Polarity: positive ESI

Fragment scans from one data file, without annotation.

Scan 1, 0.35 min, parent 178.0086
178.009 100
176.061 11
175.058 11

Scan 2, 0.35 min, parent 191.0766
191.077 100
191.041 8

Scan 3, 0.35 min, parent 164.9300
164.931 100
118.079 4
62.982 50

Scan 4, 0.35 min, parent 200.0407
200.041 40
198.104 4
198.098 4
197.101 86
192.080 6
191.077 82
170.098 4
169.095 69
164.930 100
158.964 36
142.948 46
90.977 73

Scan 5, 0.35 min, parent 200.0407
200.041 100
117.988 4
62.982 26

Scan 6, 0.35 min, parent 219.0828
219.083 100
177.061 18
159.051 32
90.977 3
86.993 7
82.945 12
62.982 10

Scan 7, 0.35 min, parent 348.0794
348.077 5
280.092 100
221.019 32
198.974 5
104.107 18
86.096 4

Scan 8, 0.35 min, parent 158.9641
90.977 100

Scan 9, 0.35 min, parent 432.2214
432.221 13
365.111 6
333.966 4
258.110 100
104.107 40

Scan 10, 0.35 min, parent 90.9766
90.977 100

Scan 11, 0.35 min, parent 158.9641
158.964 56
90.977 100

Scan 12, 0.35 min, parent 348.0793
348.079 8
226.951 6
203.081 12
203.053 8
202.078 100
